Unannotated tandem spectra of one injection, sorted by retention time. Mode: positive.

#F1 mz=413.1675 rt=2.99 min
218.0758 100
182.0865 23
299.1459 14
234.0511 14
243.0652 13
106.0472 13
198.0776 12
235.1381 12
162.0631 12
236.0931 12
341.2387 12
284.0819 12
250.1041 11
128.0681 11
127.0286 10
239.0621 10
187.1100 10
183.1503 10
110.0704 10
187.0203 10
186.0727 10
147.9400 9

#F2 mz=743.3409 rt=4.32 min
743.3388 100
413.1933 16
500.2183 12
578.2563 12
579.2670 11
153.1055 9
347.1692 8
243.1397 8
435.9680 8
271.0574 8
371.1885 8
615.3108 8
377.1891 8
179.0814 8
296.0973 8
261.0067 7
403.1638 7
254.8325 7
329.1400 7
460.1606 7
515.2324 7
585.2821 7

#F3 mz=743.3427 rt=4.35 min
743.3425 100
500.2126 24
413.1802 19
335.1398 9
578.2610 8
248.1062 8
379.2032 6
293.0880 6
501.2172 6
414.1868 5
471.2496 4
233.1112 4
196.0545 4
524.2189 4
227.0818 4
579.2628 4
117.0927 4
245.1306 4
604.2026 4
106.9088 4
314.1692 4
338.1978 4

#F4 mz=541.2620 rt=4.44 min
541.2621 100
427.1504 20
389.1305 11
441.1733 11
336.8903 10
530.2163 10
142.9441 10
449.1782 9
185.0438 9
283.0824 9
206.0852 9
132.0901 9
197.1303 9
419.1693 9
508.0740 9
259.1472 9
275.0846 9
485.0807 9
216.0954 8
255.0832 8
233.0153 8
495.9949 8

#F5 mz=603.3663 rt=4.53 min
313.1761 100
314.1797 27
136.0727 15
277.1522 13
269.1884 10
195.0620 9
210.0368 9
308.3543 9
329.0587 8
361.1935 8
163.0769 8
335.0392 8
357.1361 7
105.0729 7
255.0628 7
256.0587 7
128.0613 7
283.0976 7
301.1778 7
82.0665 7
323.0536 7
219.1363 7

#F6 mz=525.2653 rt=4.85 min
525.2634 100
523.2514 68
137.0989 31
178.1009 25
96.9176 24
209.0181 23
175.1473 23
242.0681 22
267.1147 21
287.0849 21
446.1328 21
134.1035 21
211.0492 21
399.2573 21
144.0632 20
344.1198 20
415.1211 20
449.2031 20
128.0680 20
135.0846 20
375.2608 20
335.2447 20

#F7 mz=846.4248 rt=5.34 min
223.1054 100
646.3186 53
743.3675 35
166.0841 35
336.1883 32
668.3002 29
311.1381 29
120.0795 27
86.0933 26
647.3240 22
183.1486 22
224.1062 20
717.3546 20
721.3824 20
585.2719 17
846.4150 17
586.2552 16
744.3882 15
648.3212 15
429.2227 14
607.6903 14
541.2440 13

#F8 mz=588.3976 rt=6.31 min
588.3959 100
305.2056 8
319.2194 8
347.2202 5
291.1954 5
292.1017 4
455.8592 4
81.0843 4
131.0821 4
306.2028 4
320.2194 4
304.1831 4
305.3463 4
475.2970 4
135.0814 4
319.1985 4
117.0668 4
287.2636 4
331.1644 4
263.1401 4
501.8646 4
175.1474 4

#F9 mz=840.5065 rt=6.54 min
840.5061 100
694.4401 14
636.4550 13
301.1686 11
365.2115 11
673.4733 10
408.2001 10
638.4597 9
312.1917 9
740.4570 9
213.1016 8
282.1350 8
637.4388 8
837.3898 8
307.2694 8
376.3282 8
439.4025 8
269.1784 8
249.1554 8
489.2220 8
775.2093 8
379.3227 8

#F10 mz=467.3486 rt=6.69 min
168.0779 100
150.0667 64
250.2149 40
127.0753 28
251.2162 23
157.0986 18
170.0860 18
128.0748 17
207.1715 15
169.0784 14
325.1029 13
124.0817 12
158.1147 12
286.0688 11
230.1444 11
324.2195 11
126.0514 11
77.0578 10
250.7773 10
404.1660 10
213.1221 10
383.9792 10

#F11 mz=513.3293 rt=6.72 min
416.2762 100
417.2825 29
513.3317 13
418.2814 6
372.2835 6
373.2865 4
418.3385 3
250.2111 3
416.4883 3
267.8302 2
470.2748 2
379.2186 2

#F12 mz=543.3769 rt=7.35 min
269.0339 100
111.0427 73
251.0255 53
194.9985 37
543.3769 28
357.2428 17
128.0589 14
481.3309 14
209.1100 13
112.0500 12
197.0798 12
234.1147 11
79.0529 11
164.9326 11
233.0180 11
287.1926 11
511.3461 11
103.9247 11
145.0957 10
267.8417 10
325.2222 10
353.1948 10

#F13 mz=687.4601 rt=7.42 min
355.2247 100
356.2271 23
653.2610 21
355.2726 12
331.2216 8
335.1863 7
375.1428 7
317.1929 7
531.2384 7
337.1042 6
576.2336 6
385.1835 5
685.4056 5
654.2614 5
105.0691 5
322.8007 5
200.1199 4
625.2480 4
110.1019 4
197.1307 4
388.3159 4
256.2056 4

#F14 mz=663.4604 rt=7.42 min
355.2243 100
331.2250 80
356.2267 29
332.2241 18
329.1604 13
357.2354 12
329.2148 10
248.1122 10
310.2433 10
135.0794 9
293.2892 9
575.3750 9
385.2196 9
584.4127 9
315.2029 8
327.0072 8
385.1781 8
157.0765 8
111.0781 7
325.2769 7
223.1452 7
386.1800 7

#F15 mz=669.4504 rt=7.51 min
669.4478 100
380.2343 65
382.2372 41
349.2129 38
641.4591 31
420.2577 28
415.2602 27
639.4487 27
331.2212 25
365.2094 24
193.0493 24
104.0589 23
359.2553 23
431.2474 22
204.1503 22
271.1349 22
121.0976 21
359.3420 21
338.1108 20
600.1357 20
115.0776 20
131.0893 20

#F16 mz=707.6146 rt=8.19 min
365.2997 100
366.3058 37
366.0074 8
110.0683 8
705.4878 8
63.0633 7
246.8452 7
227.9932 7
367.3109 7
462.7907 7
97.9183 7
299.1974 7
705.4403 7
232.1390 7
359.8574 7
333.1534 6
494.9371 6
377.2506 6
163.0718 6
245.1336 6
248.8011 6
125.1358 6

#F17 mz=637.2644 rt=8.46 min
550.2552 100
552.2645 42
551.2601 33
637.2684 21
621.2719 16
536.2769 16
535.2779 15
553.2761 14
492.2391 14
635.3981 12
173.0624 12
462.2486 12
565.2931 12
473.2718 12
325.7860 11
579.2666 11
373.2695 10
577.9621 10
47.9680 10
108.0940 10
161.9596 10
289.2148 10

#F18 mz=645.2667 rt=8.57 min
645.2609 100
613.2437 41
166.9096 23
537.2106 22
460.2135 21
571.6230 20
569.2197 20
586.2608 20
254.8167 19
201.1095 18
500.2205 18
191.0654 17
305.1306 17
478.2968 17
151.1171 17
339.1966 17
335.2900 16
171.1117 16
258.8146 16
590.4392 16
203.1456 16
331.2547 16

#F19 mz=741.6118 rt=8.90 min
741.6136 100
380.3173 30
724.4781 22
370.7455 19
367.7797 19
133.0974 17
369.7811 17
256.8206 17
723.4765 16
381.3111 16
364.8282 14
365.7845 14
312.7787 14
705.4732 13
196.8627 13
420.7919 13
261.1579 13
316.7773 12
48.9519 12
564.4629 12
181.1679 12
433.0140 11

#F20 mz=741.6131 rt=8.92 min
741.6134 100
380.3137 63
364.8209 18
367.7777 17
369.7806 16
381.3145 15
362.8210 13
439.3793 12
116.0724 12
420.7848 12
422.7736 10
418.7990 10
424.7717 9
366.8294 9
372.7307 9
312.7803 9
391.2390 9
364.8269 8
104.0140 8
314.7781 8
365.7833 7
229.1263 7

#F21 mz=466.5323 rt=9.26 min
466.5328 100
167.0637 13
126.0336 12
414.4737 12
399.2060 11
177.1314 11
322.2753 11
153.0734 11
349.3354 11
80.9452 10
139.1010 10
369.0602 10
109.0986 10
418.3720 9
189.1140 9
109.0695 9
242.2769 9
186.1405 9
367.0808 9
123.1182 8
318.1987 8
320.2942 8

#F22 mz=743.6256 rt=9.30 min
743.6274 100
369.7828 75
372.7343 38
367.7855 28
424.7775 25
380.3199 25
256.8197 25
568.5238 22
318.7771 21
370.7347 20
254.8242 20
365.7817 19
568.4409 18
314.7703 18
422.7797 17
550.5806 17
425.7480 17
191.0462 16
441.3262 16
478.7273 16
162.0202 15
338.1248 15

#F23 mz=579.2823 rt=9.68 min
521.3234 100
522.3279 57
142.9362 42
523.3140 29
221.1214 15
144.9356 14
131.0663 14
147.1144 14
180.0724 13
194.1664 13
147.0155 12
400.7248 11
279.1085 11
283.1252 11
515.2867 11
521.4327 11
351.0208 10
521.2194 10
224.8735 10
238.2455 10
282.2790 10
257.2596 9

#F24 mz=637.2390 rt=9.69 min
521.3220 100
523.3194 18
522.3271 17
272.1287 16
196.8694 14
346.2734 13
515.3002 12
289.2484 12
521.3738 11
193.0766 11
251.1113 10
321.9187 10
325.1905 10
409.2777 10
142.9397 10
173.0727 10
232.9972 10
371.2595 10
463.3002 10
522.3844 10
80.9520 10
184.8789 10

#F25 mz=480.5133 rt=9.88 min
480.5130 100
256.2654 15
256.3010 9
80.9467 9
193.0823 8
229.2500 8
135.1140 8
206.8915 8
349.3582 8
213.1079 8
107.0837 8
198.8648 8
266.2777 8
94.8661 7
159.1135 7
423.2332 7
476.3168 7
236.1302 7
228.2488 7
241.1911 6
257.2615 6
259.1124 6

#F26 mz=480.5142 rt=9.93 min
480.5102 100
228.2380 22
256.2667 18
141.0069 15
98.0997 14
102.0871 14
221.9236 14
383.1238 12
81.0685 12
238.0496 12
256.2313 11
276.1182 11
303.7900 11
445.2487 11
163.0799 10
257.2697 10
324.3457 10
160.0805 9
340.3552 9
270.2894 9
337.1007 9
242.2824 8

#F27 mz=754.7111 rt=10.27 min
432.6963 100
430.6956 88
490.6523 81
488.6566 65
434.6928 35
374.7296 32
256.8206 31
486.6534 25
428.6956 21
254.8233 21
436.6902 21
370.7499 19
485.6989 19
532.4729 17
540.6910 17
483.6952 16
314.7782 15
258.8235 15
148.0350 14
412.8945 14
214.1865 14
488.7128 14

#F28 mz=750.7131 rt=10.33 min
430.6958 100
432.6917 77
428.7015 46
374.7313 46
372.7369 43
429.7322 25
425.7377 24
483.6991 24
376.7308 20
427.7399 17
485.6970 16
488.6551 14
371.7911 14
486.6705 14
254.8204 13
370.7432 13
310.1096 12
106.0760 11
197.1334 10
318.7759 10
530.8077 10
258.8149 9

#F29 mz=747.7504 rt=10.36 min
372.7381 100
428.6996 95
374.7352 74
430.6987 64
425.7405 52
370.7375 48
432.6897 48
427.7375 33
371.7777 29
422.7843 27
424.7799 27
483.6969 27
481.7021 27
478.7351 26
316.7742 24
367.7775 23
486.6688 22
480.7347 21
256.8160 19
198.0444 19
162.0128 18
423.7397 17

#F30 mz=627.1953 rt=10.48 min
164.9201 100
222.8785 78
80.9447 32
142.9364 22
198.8581 21
511.2686 18
224.8761 17
625.3902 15
106.0634 14
87.9724 14
206.8710 13
343.1284 12
190.0114 12
299.0562 12
244.0887 12
585.5890 12
202.8875 12
90.9742 11
103.9490 11
282.1450 11
283.2962 11
269.3186 11

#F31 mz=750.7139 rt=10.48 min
430.6972 100
432.6937 71
372.7346 63
198.8587 39
374.7374 38
427.7347 38
480.7350 30
256.8183 30
376.7289 28
371.7679 26
485.6887 25
483.6970 23
200.8587 23
428.7064 22
486.6509 22
481.6996 21
373.7829 19
429.7428 17
369.7818 16
549.3524 16
142.9415 16
97.0625 16

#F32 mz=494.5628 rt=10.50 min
494.5632 100
83.0489 9
138.9054 8
149.0880 8
147.0127 7
212.1998 7
262.0732 7
298.3446 7
97.0604 7
80.9437 7
319.1489 7
380.1317 7
321.1621 7
482.0807 6
490.1274 6
198.8613 6
223.1205 6
266.1534 6
431.3841 6
381.4117 6
232.1355 6
242.2780 6

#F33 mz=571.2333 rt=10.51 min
164.9190 100
124.0857 20
142.9351 12
198.8613 10
166.9114 9
478.5258 8
399.1335 7
165.1597 7
215.1783 7
250.0752 7
206.1594 7
426.7928 7
195.0921 7
206.1965 7
357.2443 6
470.3683 6
252.0154 6
264.9225 6
87.9712 6
131.0704 6
176.0373 6
201.1581 6

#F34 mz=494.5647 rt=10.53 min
494.5634 100
253.0266 13
270.3277 11
415.2101 11
147.1169 9
254.0965 9
211.0376 9
228.9846 9
124.0838 9
177.1603 9
302.7977 9
390.4291 9
426.0505 8
363.1378 8
310.0809 8
461.3889 8
117.0904 8
233.0302 8
437.2425 8
409.3254 7
365.1634 7
315.1526 7

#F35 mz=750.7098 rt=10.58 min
430.6983 100
432.6935 75
372.7365 37
488.6539 35
429.7309 28
427.7377 28
374.7335 28
434.6896 26
258.8181 18
376.7332 16
483.7056 16
428.6954 16
478.7411 14
238.8475 14
314.7839 14
371.7740 13
254.8180 12
426.7658 12
428.7406 12
256.8196 12
378.8089 12
423.7393 12

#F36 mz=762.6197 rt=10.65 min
548.6102 100
254.8203 60
432.6899 47
550.6040 43
492.6501 40
430.6930 40
546.6092 27
587.5494 27
370.7367 20
390.7033 20
316.7715 19
486.6514 18
588.5536 17
544.6144 17
318.7663 17
376.7300 16
314.7765 15
606.5758 15
436.6860 15
604.5813 15
256.8228 14
337.8687 14

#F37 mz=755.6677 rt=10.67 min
434.6901 100
432.6941 85
430.6952 83
490.6532 83
488.6563 77
254.8237 47
256.8187 41
486.6566 39
372.7339 37
428.7042 28
487.6911 28
544.6081 24
374.7320 22
436.6847 21
485.6926 20
546.6148 20
258.8156 19
383.9251 17
429.7257 17
383.7508 16
82.9097 15
483.7064 15

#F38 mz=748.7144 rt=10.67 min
430.6977 100
428.6984 82
374.7357 79
432.6936 59
372.7366 51
370.7421 38
427.7387 33
425.7387 30
371.7742 28
376.7364 27
483.6986 27
318.7737 23
485.7059 23
256.8206 22
165.0913 21
314.7814 21
486.6530 19
480.7385 18
137.0549 18
478.7412 17
369.7819 17
434.6923 16

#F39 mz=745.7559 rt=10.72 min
372.7377 100
374.7360 70
427.7397 53
425.7395 43
370.7405 41
369.7819 37
367.7849 30
480.7407 28
432.6926 27
426.7829 26
422.7816 26
430.6996 25
423.7391 25
254.8233 21
481.7021 21
482.7370 21
473.7905 20
420.7785 20
428.7011 20
478.7459 18
314.7797 18
424.7809 17

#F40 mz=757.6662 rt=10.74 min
490.6522 100
488.6567 90
434.6903 75
258.8167 45
432.6988 43
374.7342 41
312.7854 41
486.6545 39
546.6136 37
436.6887 36
544.6152 36
428.7006 36
430.7015 27
256.8183 27
370.7427 22
548.6028 22
487.6972 21
254.8200 21
353.1925 20
543.6492 17
196.8650 16
429.7324 15

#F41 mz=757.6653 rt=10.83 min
490.6521 100
488.6552 61
492.6501 51
546.6113 50
314.7827 48
544.6169 40
486.6570 38
432.6943 30
374.7310 29
434.6895 29
436.6920 28
485.6969 27
428.7009 26
256.8197 23
430.6997 23
198.8642 22
487.7013 22
312.7763 22
254.8219 21
372.7382 20
376.7340 19
169.1002 16

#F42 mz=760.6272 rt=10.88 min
490.6507 100
492.6505 77
548.6098 67
432.6917 45
430.6934 45
488.6563 44
546.6186 42
254.8240 34
372.7398 32
374.7404 31
550.6078 25
428.7014 21
544.6205 18
256.8196 17
436.6889 17
376.7321 17
550.8484 17
604.5959 17
388.7086 16
486.6520 15
312.7830 15
434.7535 15

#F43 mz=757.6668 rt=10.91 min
488.6553 100
490.6515 92
430.6978 73
432.6915 46
372.7405 46
434.6924 46
256.8170 42
546.6105 42
254.8225 41
370.7438 30
436.6869 24
548.6118 22
374.7335 17
376.7357 17
428.6989 16
386.7206 16
486.6599 16
312.7798 15
544.6104 15
485.6885 14
431.1795 13
544.6287 12

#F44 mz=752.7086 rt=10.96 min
432.6929 100
430.6974 89
434.6913 50
490.6515 43
372.7360 38
429.7328 34
488.6575 34
486.6577 32
314.7736 30
427.7391 26
483.7017 25
376.7300 24
428.7009 23
374.7326 21
541.6655 21
487.6937 20
489.6852 18
436.6826 18
425.7391 17
536.7027 16
482.7405 15
485.6977 15

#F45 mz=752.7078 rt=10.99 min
432.6924 100
430.6953 77
488.6524 55
372.7350 46
374.7349 38
485.6975 38
490.6542 35
486.6532 33
434.6895 30
429.7313 28
483.6982 27
428.7001 26
482.7369 24
254.8243 22
198.8545 19
256.8234 17
196.8635 16
698.4052 16
260.8080 15
481.6956 14
431.7305 14
376.7319 13

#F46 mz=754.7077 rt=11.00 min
488.6561 100
432.6964 73
430.6950 61
434.6909 61
256.8205 44
544.6208 37
372.7357 36
258.8179 35
486.6589 33
254.8233 32
492.6531 31
487.6968 29
489.6909 29
698.4069 27
374.7335 25
436.6895 22
428.6945 19
376.7340 18
485.6955 18
425.7443 16
546.6098 15
380.9479 14

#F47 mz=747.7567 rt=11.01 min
430.6973 100
372.7380 95
427.7387 70
374.7335 61
428.7012 44
429.7351 33
425.7396 27
370.7417 26
254.8276 25
376.7325 24
483.6967 24
256.8175 21
481.7025 19
422.7812 17
367.7776 16
432.6974 16
424.7806 15
485.6924 15
478.7397 15
316.7740 14
373.7751 14
423.7379 13

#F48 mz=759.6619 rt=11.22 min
490.6544 100
548.6111 79
488.6533 74
434.6892 52
256.8202 49
430.6940 47
546.6147 44
432.6909 43
550.6055 33
312.7744 30
436.6884 27
544.6163 26
374.7338 25
372.7366 21
200.8536 20
196.8626 19
439.1825 18
140.9052 17
486.6538 17
370.7368 15
254.8228 14
99.0884 14

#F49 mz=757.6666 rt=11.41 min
490.6511 100
488.6541 55
434.6853 46
430.7005 45
432.6930 45
492.6522 36
544.6185 34
436.6837 29
546.6107 28
372.7348 22
548.6143 21
254.8270 20
374.7357 18
428.7001 17
429.7195 16
486.6554 16
487.6971 14
312.7787 13
256.8205 13
376.7392 12
380.8040 12
394.8219 12

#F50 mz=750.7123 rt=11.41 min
430.6947 100
374.7337 93
432.6906 84
486.6577 60
428.7015 52
372.7346 49
376.7310 44
488.6549 38
429.7311 37
485.6968 36
434.6899 33
316.7742 32
483.6989 29
312.7899 27
427.7365 26
370.7356 26
256.8157 24
425.7353 23
541.6620 21
378.7253 18
254.8209 18
314.7818 18

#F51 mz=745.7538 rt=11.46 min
372.7348 100
370.7431 35
428.6977 32
430.6996 30
316.7793 29
422.7827 27
254.8196 27
427.7372 25
369.7869 23
480.7475 23
429.7354 21
367.7785 21
374.7357 20
200.8571 17
256.8184 16
314.7780 16
423.7376 15
425.7385 15
373.7735 14
478.7500 14
371.7690 14
424.7818 14

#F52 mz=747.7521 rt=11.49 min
372.7352 100
428.7004 74
430.6955 61
370.7404 61
374.7312 60
425.7418 48
369.7796 47
429.7384 37
256.8205 33
482.7381 31
314.7744 27
483.7037 27
432.6928 27
478.7383 26
427.7321 24
481.7067 22
486.6627 20
316.7784 20
715.4183 18
254.8217 18
245.1900 16
423.8100 16

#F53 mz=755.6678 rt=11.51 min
488.6553 100
490.6516 87
434.6895 85
432.6916 73
430.6932 57
486.6561 46
428.6960 28
374.7332 27
546.6118 27
372.7403 27
492.6528 25
256.8197 25
314.7759 22
258.8168 21
254.8243 20
485.6936 16
436.6897 16
544.6160 14
261.0455 12
541.6605 12
376.8074 12
548.6121 12

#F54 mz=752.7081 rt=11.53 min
430.6959 100
432.6939 74
434.6911 63
374.7352 58
488.6535 53
486.6575 43
256.8193 42
485.6961 39
372.7361 37
490.6513 32
427.7319 30
254.8227 29
436.6886 23
258.8143 21
376.7351 21
428.7005 18
80.9503 17
140.9029 16
483.7026 16
429.7311 16
370.7318 15
487.6973 14

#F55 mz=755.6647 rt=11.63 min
490.6527 100
434.6923 67
488.6549 64
432.6919 44
430.6968 42
374.7289 39
486.6584 37
254.8246 28
436.6863 24
256.8169 21
544.6177 19
370.7418 18
546.6166 18
229.9187 16
428.6964 16
429.7401 15
196.8632 15
258.8177 15
485.6908 15
203.2195 14
487.6982 14
378.7293 13

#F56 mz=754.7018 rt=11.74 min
432.6936 100
488.6550 87
430.7020 79
486.6576 60
434.6906 53
256.8205 38
544.6212 33
374.7360 25
376.7365 25
254.8195 24
372.7404 22
637.2784 19
428.7054 18
258.8184 17
489.6888 16
546.6048 15
541.6516 15
254.8489 14
487.6929 14
361.3797 13
434.7550 13
370.7360 13

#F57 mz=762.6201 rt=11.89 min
548.6141 100
546.6117 95
550.6064 90
604.5728 69
606.5710 65
602.5697 54
490.6568 50
488.6517 48
428.7007 40
552.6116 33
432.6963 32
254.8198 28
601.6208 26
256.8235 25
438.6952 23
605.6097 23
599.6190 22
370.7298 20
493.7090 18
608.5656 18
168.0365 17
297.1725 17

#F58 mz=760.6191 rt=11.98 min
546.6140 100
548.6105 95
550.6065 50
545.6472 35
604.5741 32
490.6510 30
602.5792 30
488.6510 28
544.6152 27
599.6152 23
598.6462 20
543.6469 18
489.6825 17
547.6501 17
606.5784 14
541.6569 13
549.6526 13
331.7323 13
437.2798 13
666.5203 12
117.0865 12
205.1163 12

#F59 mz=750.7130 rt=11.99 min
430.6955 100
432.6926 81
488.6570 40
372.7341 38
428.6995 38
485.6996 30
370.7410 28
425.7286 27
483.6996 27
374.7291 24
434.6894 22
254.8198 21
429.7367 20
481.7116 20
486.6588 19
538.7009 19
482.7377 19
256.8176 16
376.7321 15
357.9665 14
427.7369 14
431.7287 13

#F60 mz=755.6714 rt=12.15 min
488.6548 100
490.6529 96
432.6949 67
434.6889 58
492.6507 51
254.8263 45
430.6992 43
486.6575 34
487.6939 29
428.7061 29
546.6140 29
374.7370 27
544.6102 26
372.7396 23
258.8168 21
436.6875 19
256.8186 18
254.7448 17
434.7462 15
168.1402 15
314.7834 15
541.6663 14

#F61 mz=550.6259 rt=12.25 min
550.6279 100
198.8606 30
256.8218 18
258.8165 18
254.2854 17
259.0843 14
270.0055 14
508.3493 13
308.1218 13
375.2125 13
80.9447 12
151.0126 12
264.2807 12
547.3595 12
142.9399 12
147.0172 12
383.2255 11
196.8660 10
365.1425 10
147.0522 10
200.8569 10
207.0837 10

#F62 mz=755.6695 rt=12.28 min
488.6549 100
434.6905 66
430.6988 55
256.8217 54
486.6617 48
372.7328 45
254.8235 44
432.6923 38
485.6948 36
374.7381 35
546.6074 34
428.6969 32
544.6212 24
258.8163 19
487.6902 17
488.7570 15
311.0143 15
124.0845 15
253.1607 15
436.6865 14
306.8635 14
482.7388 14

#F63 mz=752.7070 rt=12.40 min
432.6905 100
430.6956 91
488.6517 88
256.8196 40
434.6937 36
486.6599 35
374.7311 34
428.7009 30
372.7322 30
436.6814 24
254.8222 20
378.7305 19
483.6983 19
314.7792 19
492.6687 19
273.0570 18
198.8591 18
461.0856 18
165.0891 17
307.8725 16
104.0098 16
684.6088 16

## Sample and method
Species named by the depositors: Porites
Mass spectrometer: maXis
Run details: method: maXis QTOF
Title: Coral Interface Metabolomics
Keywords: Coral
